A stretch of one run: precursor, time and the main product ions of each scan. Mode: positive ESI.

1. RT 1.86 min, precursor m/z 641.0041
622.0245, int 8 | 603.9994, int 9 | 603.0451, int 32 | 602.0251, int 100 | 540.0011, int 19 | 537.3341, int 7 | 520.4217, int 7 | 452.2163, int 7 | 441.2931, int 8 | 441.1609, int 8 | 441.0659, int 6 | 433.9912, int 7 | 285.1179, int 9 | 242.1588, int 8 | 237.0392, int 9 | 233.1573, int 7 | 196.1201, int 7 | 187.1081, int 7 | 140.0688, int 7

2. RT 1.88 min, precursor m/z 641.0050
633.0592, int 5 | 622.0410, int 4 | 616.1202, int 4 | 603.0150, int 8 | 602.0236, int 100 | 597.9578, int 4 | 582.0183, int 5 | 540.0104, int 10 | 520.0062, int 4 | 518.0110, int 9 | 475.1890, int 5 | 405.9633, int 4 | 399.2385, int 4 | 396.8891, int 5 | 387.1288, int 5 | 373.9582, int 6 | 333.2103, int 4 | 328.9358, int 4 | 312.9794, int 6 | 270.1501, int 4 | 269.9554, int 5 | 263.1239, int 4 | 245.1156, int 4 | 236.1286, int 4 | 232.1333, int 5 | 199.9769, int 4 | 175.0713, int 4

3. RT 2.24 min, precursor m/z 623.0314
623.0330, int 87 | 559.0225, int 4 | 558.0169, int 34 | 541.0093, int 12 | 540.0054, int 100 | 478.9893, int 5 | 477.9888, int 40 | 475.9937, int 21 | 457.9855, int 7 | 455.9868, int 19 | 415.9713, int 16 | 413.9758, int 16 | 395.9672, int 5 | 393.9696, int 26 | 373.9642, int 4 | 353.9557, int 5 | 351.9594, int 9 | 331.9530, int 13 | 329.9572, int 5 | 290.9258, int 5 | 289.9419, int 7 | 287.9481, int 5 | 269.9362, int 4

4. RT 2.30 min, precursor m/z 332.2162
280.1747, int 7 | 246.0718, int 7 | 245.1215, int 9 | 245.0763, int 6 | 230.1171, int 6 | 211.0739, int 7 | 203.0839, int 7 | 201.1241, int 12 | 199.0715, int 9 | 197.1252, int 7 | 195.1469, int 13 | 191.1187, int 7 | 189.0914, int 10 | 187.1447, int 9 | 176.1263, int 7 | 175.1279, int 6 | 174.1288, int 15 | 173.1271, int 100 | 170.0847, int 7 | 170.0613, int 6 | 167.1490, int 5 | 159.0872, int 5 | 158.0661, int 6 | 156.1193, int 7 | 137.0764, int 6 | 136.0694, int 6 | 130.0447, int 8 | 129.1014, int 15 | 128.1089, int 22 | 119.0516, int 8 | 113.0335, int 6 | 110.9759, int 5 | 110.0733, int 21 | 105.0689, int 6 | 101.0737, int 11 | 96.0475, int 9

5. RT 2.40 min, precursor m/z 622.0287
622.0287, int 100 | 559.0200, int 1 | 558.0149, int 5 | 541.0052, int 2 | 540.0051, int 14 | 478.9869, int 1 | 477.9886, int 6 | 475.9916, int 4 | 457.9833, int 1 | 455.9869, int 3 | 415.9716, int 2 | 413.9753, int 3 | 395.9636, int 1 | 393.9699, int 4 | 373.9633, int 1 | 353.9557, int 1 | 351.9596, int 1 | 333.9507, int 1 | 331.9528, int 2 | 329.9559, int 1 | 311.9464, int 1 | 291.9381, int 1 | 290.9269, int 1 | 289.9426, int 1 | 287.9488, int 1 | 269.9363, int 1 | 204.9736, int 1 | 125.9914, int 1

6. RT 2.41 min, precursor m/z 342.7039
335.1005, int 8 | 334.1881, int 8 | 296.1544, int 14 | 294.1845, int 8 | 284.1078, int 11 | 271.1948, int 18 | 270.1905, int 83 | 269.1221, int 9 | 262.0434, int 8 | 256.1721, int 10 | 253.1662, int 100 | 245.1135, int 63 | 245.0695, int 8 | 240.1367, int 8 | 231.0926, int 11 | 230.1143, int 9 | 229.1453, int 8 | 227.0918, int 16 | 225.1386, int 11 | 212.0949, int 8 | 211.1474, int 18 | 202.1242, int 8 | 198.0733, int 15 | 187.1095, int 18 | 185.1021, int 14 | 183.1134, int 11 | 180.0780, int 12 | 148.0580, int 13 | 139.0839, int 9 | 136.0747, int 10 | 129.1033, int 10 | 129.0655, int 8 | 116.0687, int 9 | 113.1056, int 10 | 112.0890, int 18 | 101.1081, int 9

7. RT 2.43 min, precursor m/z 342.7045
323.1870, int 8 | 299.2130, int 13 | 290.1642, int 8 | 286.1121, int 11 | 270.1898, int 100 | 268.1720, int 13 | 254.1655, int 13 | 253.1652, int 87 | 247.1110, int 8 | 245.1113, int 47 | 244.1332, int 15 | 238.1636, int 8 | 233.1075, int 10 | 229.1178, int 12 | 223.1561, int 7 | 214.1966, int 8 | 211.1506, int 7 | 211.1082, int 8 | 207.1565, int 9 | 207.1140, int 8 | 201.1185, int 8 | 199.1767, int 9 | 198.0735, int 8 | 187.1081, int 18 | 185.1046, int 22 | 183.1158, int 19 | 175.1230, int 7 | 175.0927, int 7 | 157.0753, int 9 | 155.1155, int 17 | 152.0709, int 12 | 129.1017, int 22 | 127.1245, int 8 | 112.0900, int 7 | 110.0733, int 11 | 102.0536, int 17

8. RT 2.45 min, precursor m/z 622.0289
622.0289, int 100 | 559.0168, int 1 | 558.0159, int 6 | 541.0082, int 2 | 540.0054, int 16 | 478.9895, int 1 | 477.9886, int 7 | 475.9926, int 4 | 457.9837, int 1 | 455.9864, int 3 | 415.9716, int 2 | 413.9763, int 2 | 393.9698, int 4 | 373.9626, int 1 | 353.9543, int 1 | 351.9597, int 2 | 331.9526, int 2 | 329.9573, int 1 | 291.9375, int 1 | 290.9275, int 1 | 289.9423, int 2 | 287.9477, int 1

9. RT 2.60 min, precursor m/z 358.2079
311.2117, int 8 | 296.1612, int 7 | 252.0871, int 7 | 243.1319, int 10 | 242.1875, int 7 | 229.1137, int 36 | 228.1400, int 8 | 227.0989, int 9 | 215.1392, int 32 | 214.1584, int 10 | 214.1286, int 7 | 212.1025, int 8 | 211.1039, int 7 | 202.1214, int 7 | 201.1243, int 100 | 197.1655, int 10 | 197.1258, int 14 | 197.1056, int 6 | 196.1456, int 7 | 187.1450, int 7 | 185.1678, int 7 | 185.0957, int 10 | 175.1208, int 18 | 173.1224, int 10 | 169.1328, int 8 | 158.0930, int 13 | 157.1127, int 10 | 156.1039, int 17 | 156.0816, int 8 | 143.1230, int 9 | 143.0826, int 8 | 141.1020, int 10 | 130.0482, int 11 | 129.0999, int 24 | 127.0317, int 8 | 124.0383, int 8

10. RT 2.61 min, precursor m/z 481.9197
467.2741, int 6 | 309.1207, int 8 | 300.1322, int 7 | 267.1441, int 6 | 266.8630, int 29 | 264.8665, int 100 | 263.1517, int 7 | 262.8695, int 40 | 242.2008, int 6 | 237.1283, int 6 | 227.1335, int 8 | 226.1241, int 9 | 217.0479, int 7 | 213.0844, int 8 | 207.1136, int 7 | 197.1304, int 10 | 195.0756, int 8 | 192.1133, int 6 | 189.0843, int 8 | 187.1080, int 18 | 185.0746, int 8 | 183.1450, int 8 | 173.1339, int 7 | 169.1353, int 7 | 169.0957, int 8 | 159.1128, int 7 | 148.0603, int 9 | 144.0685, int 7 | 143.0235, int 11 | 136.0749, int 7 | 129.0992, int 22 | 129.0261, int 8 | 128.0376, int 10 | 127.0324, int 95 | 120.0843, int 8 | 104.0562, int 7

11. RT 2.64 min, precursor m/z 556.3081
344.1931, int 4 | 343.1960, int 7 | 299.2055, int 5 | 293.1934, int 4 | 231.1157, int 13 | 230.1131, int 100 | 215.1246, int 4 | 214.1183, int 29 | 213.1608, int 5 | 213.0848, int 19 | 186.1232, int 12 | 183.1481, int 9 | 171.1143, int 4 | 169.1340, int 4 | 155.1160, int 4 | 133.0616, int 7

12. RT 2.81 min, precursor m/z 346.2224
341.2149, int 21 | 327.2743, int 20 | 304.1581, int 32 | 296.1939, int 21 | 287.1343, int 22 | 285.2245, int 18 | 271.1888, int 15 | 270.1828, int 25 | 269.1198, int 18 | 252.1775, int 12 | 245.1124, int 20 | 244.1326, int 14 | 242.1827, int 24 | 228.1337, int 26 | 227.1750, int 13 | 227.1040, int 31 | 226.1188, int 14 | 225.1509, int 14 | 224.1805, int 15 | 200.1380, int 15 | 199.1083, int 20 | 197.1627, int 20 | 188.1437, int 14 | 187.1450, int 65 | 187.1062, int 13 | 183.1142, int 13 | 175.1185, int 100 | 158.0898, int 17 | 157.1308, int 12 | 155.1236, int 19 | 136.0720, int 13 | 129.1032, int 76 | 120.0833, int 25 | 116.0709, int 26 | 110.0730, int 18 | 101.0736, int 13

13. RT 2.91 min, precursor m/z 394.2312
295.1739, int 12 | 282.1440, int 14 | 266.8635, int 11 | 264.8716, int 10 | 251.1183, int 18 | 250.1338, int 10 | 249.1197, int 26 | 235.1439, int 39 | 231.1036, int 12 | 229.1210, int 21 | 228.1452, int 12 | 217.1319, int 11 | 213.0869, int 16 | 201.1218, int 12 | 199.1817, int 16 | 199.1086, int 10 | 197.1644, int 14 | 197.1361, int 10 | 195.1109, int 15 | 187.0738, int 12 | 183.1101, int 17 | 177.1039, int 14 | 175.1139, int 13 | 173.1273, int 15 | 171.1135, int 11 | 167.1120, int 10 | 156.0798, int 20 | 155.1157, int 11 | 148.0608, int 25 | 136.0751, int 100 | 130.0518, int 22 | 129.0998, int 39 | 120.0816, int 33 | 120.0456, int 16 | 110.0739, int 27 | 103.0523, int 10

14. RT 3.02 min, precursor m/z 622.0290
622.0290, int 100 | 558.0160, int 5 | 541.0078, int 2 | 540.0054, int 15 | 478.9854, int 1 | 477.9894, int 6 | 475.9944, int 4 | 457.9820, int 1 | 455.9861, int 3 | 415.9727, int 2 | 413.9752, int 2 | 395.9646, int 1 | 393.9697, int 4 | 373.9619, int 1 | 353.9569, int 1 | 351.9590, int 2 | 331.9536, int 2 | 329.9565, int 1 | 311.9479, int 1 | 291.9364, int 1 | 290.9267, int 1 | 289.9430, int 1 | 287.9471, int 1

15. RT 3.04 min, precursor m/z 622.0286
622.0294, int 100 | 558.0176, int 5 | 541.0108, int 2 | 540.0063, int 16 | 478.9892, int 1 | 477.9885, int 7 | 475.9928, int 4 | 457.9830, int 1 | 455.9855, int 3 | 415.9716, int 3 | 413.9755, int 3 | 395.9665, int 1 | 393.9703, int 4 | 373.9626, int 1 | 353.9536, int 1 | 351.9584, int 1 | 331.9536, int 2 | 329.9566, int 1 | 291.9379, int 1 | 289.9429, int 1 | 287.9463, int 1 | 269.9387, int 1 | 125.9904, int 1

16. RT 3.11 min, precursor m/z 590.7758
578.2839, int 16 | 561.2487, int 10 | 491.2197, int 15 | 490.2192, int 62 | 419.2001, int 14 | 393.1674, int 19 | 391.2072, int 30 | 377.1837, int 8 | 376.1847, int 12 | 375.1560, int 16 | 355.1734, int 17 | 323.1456, int 12 | 307.1254, int 15 | 306.1192, int 90 | 281.1247, int 17 | 278.1280, int 8 | 262.1239, int 8 | 261.1232, int 23 | 256.1075, int 15 | 250.1028, int 9 | 249.0977, int 82 | 239.0827, int 18 | 236.1218, int 14 | 235.1187, int 100 | 234.1320, int 8 | 233.1279, int 29 | 223.0818, int 9 | 222.1026, int 8 | 221.1034, int 49 | 209.1019, int 8 | 207.1230, int 17 | 185.0698, int 31 | 176.0806, int 10 | 166.0617, int 27 | 157.0746, int 11 | 110.0709, int 20

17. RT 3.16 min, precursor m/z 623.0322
623.0349, int 91 | 559.0203, int 6 | 558.0209, int 36 | 541.0121, int 12 | 540.0097, int 100 | 478.9880, int 7 | 477.9928, int 42 | 475.9958, int 26 | 457.9843, int 7 | 455.9909, int 19 | 415.9740, int 14 | 413.9796, int 14 | 395.9666, int 6 | 393.9719, int 24 | 373.9670, int 6 | 353.9559, int 6 | 351.9610, int 10 | 333.9501, int 5 | 331.9574, int 13 | 329.9573, int 4 | 311.9504, int 4 | 290.9292, int 5 | 289.9444, int 8 | 287.9470, int 5 | 269.9367, int 4

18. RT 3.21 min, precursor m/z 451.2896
422.9010, int 8 | 420.9033, int 18 | 418.8985, int 8 | 264.8622, int 21 | 262.8704, int 26 | 258.1495, int 10 | 244.1282, int 10 | 240.1368, int 12 | 227.1760, int 8 | 215.1382, int 14 | 203.1389, int 10 | 201.1220, int 10 | 199.1841, int 10 | 197.1621, int 7 | 189.0700, int 17 | 188.0546, int 11 | 187.1489, int 10 | 187.1036, int 7 | 185.0818, int 8 | 183.1487, int 8 | 173.0383, int 100 | 171.0598, int 55 | 169.1374, int 8 | 166.0914, int 12 | 157.0433, int 77 | 155.0791, int 11 | 147.0759, int 12 | 136.0751, int 15 | 130.0520, int 9 | 129.1016, int 10 | 128.0413, int 41 | 127.0851, int 7 | 127.0332, int 9 | 120.0834, int 21 | 116.0729, int 8 | 110.0740, int 11

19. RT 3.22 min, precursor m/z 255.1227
255.1238, int 45 | 241.1009, int 15 | 240.1003, int 100 | 198.1022, int 5 | 171.0910, int 19 | 157.0749, int 5 | 156.0675, int 21 | 144.0782, int 5 | 138.0563, int 5 | 130.0639, int 7

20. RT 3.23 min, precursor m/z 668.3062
666.2913, int 6 | 622.0344, int 27 | 604.2681, int 17 | 603.2681, int 49 | 562.2601, int 7 | 561.2538, int 21 | 491.2130, int 6 | 490.2168, int 33 | 464.2299, int 6 | 419.2007, int 12 | 394.1682, int 6 | 393.1669, int 10 | 392.2073, int 6 | 391.2126, int 21 | 327.1449, int 6 | 323.1442, int 7 | 306.1520, int 15 | 306.1207, int 29 | 282.1232, int 12 | 281.1253, int 8 | 278.1128, int 6 | 270.1059, int 12 | 256.1060, int 14 | 249.0974, int 31 | 244.1267, int 21 | 239.0824, int 8 | 235.1192, int 35 | 227.0984, int 6 | 221.1026, int 12 | 207.1277, int 7 | 195.0778, int 27 | 174.0982, int 6 | 173.0916, int 100 | 167.0791, int 30 | 166.0597, int 10 | 110.0702, int 10

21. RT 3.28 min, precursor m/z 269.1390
269.1366, int 28 | 255.1208, int 16 | 254.1166, int 100 | 253.1058, int 4 | 239.0939, int 8 | 226.1199, int 4 | 212.1201, int 5 | 201.0472, int 4 | 171.0944, int 4 | 169.0517, int 4 | 130.0668, int 4 | 117.0650, int 4

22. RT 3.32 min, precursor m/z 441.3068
266.8651, int 8 | 264.8656, int 28 | 262.8659, int 15 | 229.1529, int 23 | 214.1636, int 11 | 213.1586, int 75 | 199.1782, int 5 | 186.1663, int 13 | 185.1639, int 100 | 183.1472, int 5 | 179.0738, int 6 | 179.0562, int 10 | 178.0726, int 21 | 169.1296, int 5 | 161.0458, int 9 | 129.1018, int 4 | 120.0831, int 6 | 116.0694, int 36 | 112.0884, int 5

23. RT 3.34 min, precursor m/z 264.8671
264.8672, int 100 | 262.8690, int 44 | 238.0356, int 4 | 202.1328, int 3 | 202.0163, int 3 | 200.9889, int 3 | 190.9596, int 10 | 188.1391, int 4 | 188.0654, int 4 | 185.9422, int 4 | 185.1016, int 5 | 184.9396, int 25 | 184.0716, int 3 | 183.9558, int 7 | 182.9414, int 33 | 182.0493, int 7 | 172.9468, int 5 | 171.1136, int 5 | 171.0231, int 4 | 158.9385, int 3 | 157.9533, int 24 | 157.9100, int 3 | 157.0770, int 4 | 156.9475, int 12 | 155.9564, int 14 | 154.9459, int 13 | 147.9767, int 4 | 143.1184, int 4 | 139.0252, int 3 | 130.9511, int 4 | 130.0696, int 4 | 128.9366, int 3 | 126.1062, int 5 | 112.0911, int 5 | 111.0784, int 4 | 110.0589, int 3

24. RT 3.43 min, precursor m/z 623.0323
623.0291, int 93 | 559.0156, int 4 | 558.0128, int 33 | 541.0040, int 13 | 540.0023, int 100 | 477.9852, int 40 | 475.9896, int 21 | 457.9793, int 7 | 455.9824, int 20 | 415.9673, int 14 | 413.9728, int 16 | 393.9645, int 21 | 373.9613, int 4 | 353.9524, int 5 | 351.9557, int 9 | 331.9478, int 14 | 309.9485, int 4 | 291.9325, int 5 | 290.9229, int 5 | 289.9407, int 8

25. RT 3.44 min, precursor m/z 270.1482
254.1118, int 9 | 253.8425, int 5 | 251.8457, int 10 | 239.0467, int 4 | 210.1885, int 5 | 199.1113, int 4 | 143.1298, int 23 | 134.0882, int 4 | 126.1019, int 100 | 109.0951, int 4 | 106.0722, int 4 | 105.0699, int 34 | 103.0561, int 7 | 98.9827, int 5

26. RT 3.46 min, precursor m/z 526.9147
523.1949, int 5 | 509.2449, int 8 | 481.2435, int 7 | 472.1875, int 12 | 444.1910, int 9 | 427.1627, int 7 | 409.1595, int 5 | 400.1829, int 6 | 399.1684, int 10 | 322.1268, int 16 | 305.1010, int 8 | 299.1623, int 5 | 298.1559, int 7 | 297.1554, int 6 | 270.1471, int 6 | 269.1271, int 31 | 261.1137, int 5 | 227.1392, int 5 | 212.1142, int 8 | 211.0493, int 5 | 201.1190, int 5 | 199.1414, int 6 | 197.1021, int 9 | 195.0876, int 12 | 185.0705, int 33 | 183.0545, int 9 | 179.0896, int 7 | 171.1107, int 6 | 159.0903, int 9 | 157.0749, int 18 | 141.1023, int 5 | 129.1042, int 5 | 121.0831, int 5 | 120.0816, int 100 | 110.0719, int 65 | 103.0520, int 9

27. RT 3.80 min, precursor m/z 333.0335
333.0325, int 100 | 321.0125, int 6 | 320.0065, int 63 | 319.0110, int 10 | 318.0092, int 93 | 278.0082, int 4 | 250.9971, int 12 | 249.0036, int 18 | 235.9775, int 7 | 233.9770, int 14 | 209.9696, int 5 | 197.0932, int 11 | 170.0839, int 20 | 169.0721, int 7 | 143.0743, int 4

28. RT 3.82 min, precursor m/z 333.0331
333.0320, int 94 | 321.0110, int 5 | 320.0084, int 84 | 319.0130, int 20 | 318.0112, int 100 | 254.1167, int 5 | 250.9976, int 16 | 249.0002, int 15 | 235.9715, int 11 | 233.9788, int 9 | 231.9765, int 5 | 209.9752, int 5 | 198.0830, int 7 | 197.0939, int 11 | 170.0860, int 24 | 169.0730, int 13 | 161.0520, int 4 | 155.0636, int 5 | 112.0848, int 4 | 102.9278, int 4

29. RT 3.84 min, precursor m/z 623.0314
623.0321, int 82 | 558.0165, int 36 | 541.0071, int 13 | 540.0046, int 100 | 478.9880, int 4 | 477.9884, int 39 | 475.9917, int 25 | 457.9829, int 6 | 455.9861, int 22 | 415.9717, int 16 | 413.9749, int 14 | 395.9691, int 4 | 393.9700, int 25 | 373.9643, int 5 | 353.9545, int 5 | 351.9599, int 8 | 331.9532, int 14 | 329.9576, int 4 | 291.9391, int 5 | 290.9278, int 4 | 289.9414, int 7 | 287.9476, int 5 | 269.9370, int 4 | 125.9907, int 4

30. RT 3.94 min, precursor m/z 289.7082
289.7115, int 17 | 282.1889, int 15 | 281.2058, int 74 | 280.6975, int 50 | 274.2127, int 16 | 274.0677, int 28 | 268.0459, int 16 | 267.1899, int 25 | 231.0744, int 18 | 230.1886, int 23 | 224.1389, int 16 | 219.1584, int 19 | 215.1492, int 15 | 203.1703, int 15 | 202.1639, int 15 | 198.1360, int 16 | 195.0934, int 16 | 191.1194, int 15 | 186.1333, int 26 | 184.1080, int 19 | 175.1304, int 35 | 171.0135, int 20 | 168.1265, int 17 | 162.1349, int 16 | 159.1138, int 17 | 158.0981, int 24 | 156.0882, int 17 | 149.0142, int 18 | 134.0937, int 36 | 133.0880, int 78 | 132.0782, int 100 | 130.0631, int 26 | 129.0759, int 18 | 118.0666, int 19 | 112.1129, int 17 | 95.0919, int 19

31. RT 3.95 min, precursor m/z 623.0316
623.0306, int 94 | 558.0165, int 36 | 541.0068, int 14 | 540.0051, int 100 | 478.9861, int 5 | 477.9875, int 36 | 475.9920, int 23 | 457.9827, int 6 | 455.9862, int 19 | 415.9689, int 17 | 413.9759, int 15 | 395.9638, int 4 | 393.9698, int 25 | 373.9653, int 5 | 353.9533, int 6 | 351.9581, int 10 | 333.9497, int 4 | 331.9526, int 14 | 329.9571, int 4 | 290.9250, int 5 | 289.9419, int 8 | 269.9355, int 6

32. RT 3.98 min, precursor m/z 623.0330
623.0317, int 96 | 559.0204, int 5 | 558.0165, int 33 | 541.0082, int 13 | 540.0054, int 100 | 477.9885, int 38 | 475.9922, int 19 | 457.9823, int 7 | 455.9865, int 19 | 415.9710, int 15 | 413.9753, int 14 | 395.9660, int 5 | 393.9698, int 21 | 353.9567, int 5 | 351.9582, int 9 | 331.9523, int 10 | 291.9371, int 4 | 289.9432, int 5

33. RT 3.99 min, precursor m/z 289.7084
289.7095, int 4 | 284.2007, int 8 | 283.2285, int 5 | 280.6976, int 6 | 279.0072, int 4 | 275.0590, int 10 | 274.0605, int 100 | 273.1132, int 4 | 252.1137, int 5 | 246.0667, int 28 | 245.2097, int 5 | 244.1970, int 8 | 241.1566, int 5 | 205.0015, int 4 | 203.1669, int 4 | 190.0191, int 4 | 175.1236, int 5 | 167.0905, int 5 | 156.0530, int 4 | 148.1132, int 10 | 146.1130, int 4 | 144.0840, int 11 | 134.0897, int 9 | 133.0866, int 21 | 133.0636, int 5 | 132.0783, int 23 | 118.0636, int 9 | 110.0727, int 4 | 106.0659, int 8 | 105.0497, int 4 | 96.0831, int 5

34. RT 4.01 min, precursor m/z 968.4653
968.4613, int 21 | 935.4387, int 4 | 911.1873, int 4 | 910.9568, int 10 | 910.7083, int 11 | 910.4385, int 7 | 910.1874, int 6 | 215.1360, int 7 | 211.1427, int 4 | 204.1038, int 15 | 203.1020, int 100 | 187.1450, int 13 | 183.1491, int 9

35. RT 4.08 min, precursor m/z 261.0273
255.0164, int 11 | 252.0157, int 44 | 251.9500, int 9 | 246.0091, int 13 | 244.2060, int 12 | 242.1906, int 9 | 241.9794, int 14 | 240.1745, int 14 | 240.0019, int 19 | 239.9803, int 11 | 239.0077, int 9 | 238.0000, int 22 | 234.0514, int 12 | 232.2110, int 9 | 231.1970, int 14 | 230.1869, int 100 | 228.1794, int 16 | 215.0238, int 11 | 208.9663, int 10 | 206.7722, int 9 | 189.1452, int 10 | 188.1474, int 19 | 186.1322, int 10 | 176.1412, int 15 | 160.0705, int 9 | 159.0791, int 12 | 145.0871, int 18 | 142.0666, int 10 | 138.9800, int 9 | 134.0928, int 12 | 130.0722, int 21 | 120.0836, int 18 | 118.0649, int 23 | 107.0641, int 10 | 106.0625, int 22 | 105.0722, int 9

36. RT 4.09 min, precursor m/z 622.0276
622.0282, int 100 | 558.0146, int 5 | 541.0081, int 2 | 540.0049, int 15 | 478.9916, int 1 | 477.9885, int 7 | 475.9918, int 4 | 457.9808, int 1 | 455.9855, int 3 | 415.9709, int 2 | 413.9757, int 2 | 395.9671, int 1 | 393.9694, int 4 | 373.9628, int 1 | 353.9556, int 1 | 351.9585, int 1 | 333.9479, int 1 | 331.9518, int 2 | 291.9374, int 1 | 290.9271, int 1 | 289.9423, int 1 | 269.9352, int 1

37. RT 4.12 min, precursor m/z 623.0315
623.0298, int 100 | 559.0125, int 4 | 558.0132, int 29 | 541.0068, int 12 | 540.0026, int 99 | 478.9845, int 5 | 477.9846, int 37 | 475.9895, int 22 | 457.9812, int 4 | 455.9847, int 20 | 415.9672, int 14 | 413.9724, int 13 | 395.9653, int 5 | 393.9672, int 22 | 353.9517, int 5 | 351.9556, int 8 | 331.9508, int 13 | 329.9549, int 4 | 290.9214, int 5 | 289.9374, int 7

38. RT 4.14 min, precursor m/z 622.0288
622.0281, int 100 | 559.0214, int 1 | 558.0159, int 5 | 541.0095, int 2 | 540.0051, int 14 | 477.9897, int 5 | 475.9914, int 3 | 457.9838, int 1 | 455.9854, int 3 | 415.9689, int 2 | 413.9754, int 2 | 395.9677, int 1 | 393.9692, int 3 | 353.9568, int 1 | 351.9592, int 1 | 331.9509, int 1 | 291.9366, int 1 | 289.9417, int 1

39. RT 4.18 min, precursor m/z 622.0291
622.0294, int 100 | 559.0195, int 1 | 558.0174, int 6 | 541.0099, int 2 | 540.0054, int 16 | 478.9895, int 1 | 477.9878, int 7 | 475.9924, int 4 | 457.9801, int 1 | 455.9859, int 3 | 415.9708, int 3 | 413.9747, int 3 | 395.9670, int 1 | 393.9702, int 4 | 353.9555, int 1 | 351.9582, int 2 | 333.9493, int 1 | 331.9550, int 2 | 311.9474, int 1 | 290.9262, int 1 | 289.9403, int 1 | 287.9465, int 1 | 269.9369, int 1

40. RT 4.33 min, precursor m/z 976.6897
976.6810, int 100 | 974.7002, int 8 | 972.7256, int 10 | 970.0356, int 9 | 969.9512, int 11 | 948.9125, int 10 | 948.6783, int 15 | 948.4376, int 15 | 948.1536, int 9 | 947.3650, int 11 | 944.3721, int 7 | 933.8436, int 8 | 925.8799, int 8 | 924.6384, int 11 | 924.4016, int 18 | 924.1456, int 25 | 923.8977, int 17 | 923.6163, int 10 | 913.1744, int 7 | 900.1296, int 8 | 899.8910, int 10 | 899.6425, int 11 | 899.3660, int 7 | 866.1176, int 11 | 851.3876, int 9 | 814.3695, int 9 | 622.0424, int 9 | 596.1880, int 7 | 281.2019, int 10 | 251.1285, int 7 | 217.1269, int 10 | 211.1373, int 8 | 183.1436, int 14 | 177.1001, int 14 | 136.0742, int 11 | 120.0761, int 18

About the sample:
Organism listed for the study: Coral
Acquired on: Q Exactive
Data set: Coral Organelles
Accession: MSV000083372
